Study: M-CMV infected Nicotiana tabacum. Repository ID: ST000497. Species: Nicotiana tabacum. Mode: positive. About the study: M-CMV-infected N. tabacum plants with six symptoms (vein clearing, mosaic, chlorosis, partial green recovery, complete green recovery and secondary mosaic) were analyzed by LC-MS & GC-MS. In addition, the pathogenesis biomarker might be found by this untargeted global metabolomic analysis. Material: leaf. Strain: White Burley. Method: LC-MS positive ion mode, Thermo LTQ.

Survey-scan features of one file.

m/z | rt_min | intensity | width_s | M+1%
539.5 | 4.87 | 1.1e4 | 5 | -
540.9 | 4.88 | 4.3e4 | 2 | -
363.4 | 4.88 | 3.6e4 | 3 | 31
455.4 | 4.88 | 3.3e4 | 3 | -
450.3 | 4.88 | 3.0e4 | 4 | -
521.3 | 4.88 | 9.0e3 | 18 | -
137.1 | 4.89 | 1.3e4 | 41 | -
510.3 | 4.89 | 1.1e4 | 6 | -
541.4 | 4.89 | 1.1e4 | 6 | -
476.7 | 4.89 | 1.1e4 | 2 | -
705.6 | 4.89 | 9.2e3 | 5 | -
521.8 | 4.89 | 9.2e3 | 4 | -
331.3 | 4.90 | 3.9e4 | 2 | -
581.5 | 4.90 | 1.3e4 | 5 | -
726.2 | 4.91 | 9.5e3 | 4 | -
531.6 | 4.92 | 9.4e3 | 7 | -
286.5 | 4.92 | 3.4e4 | 4 | -
542.2 | 4.92 | 2.7e4 | 2 | 35
547.4 | 4.92 | 1.8e4 | 2 | -
668.4 | 4.92 | 1.7e4 | 3 | -
666.4 | 4.92 | 1.1e4 | 3 | -
584.8 | 4.92 | 8.6e3 | 4 | -
223.2 | 4.93 | 3.9e4 | 2 | -
261.3 | 4.93 | 1.8e4 | 2 | -
523.4 | 4.93 | 1.7e4 | 5 | -
524.3 | 4.93 | 1.6e4 | 3 | -
785.9 | 4.93 | 1.4e4 | 2 | -
528.6 | 4.93 | 1.2e4 | 12 | -
587.6 | 4.93 | 1.2e4 | 6 | -
578.3 | 4.93 | 9.1e3 | 5 | -
380.5 | 4.93 | 9.0e3 | 5 | -
244.3 | 4.94 | 4.3e4 | 2 | -
529.6 | 4.94 | 3.7e4 | 4 | 35
190.2 | 4.94 | 1.6e4 | 23 | -
127.1 | 4.94 | 1.4e4 | 8 | -
569.6 | 4.94 | 1.4e4 | 3 | -
619.5 | 4.94 | 1.3e4 | 9 | -
906.2 | 4.94 | 1.2e4 | 2 | -
396.4 | 4.94 | 1.1e4 | 5 | -
212.2 | 4.94 | 1.0e4 | 23 | -
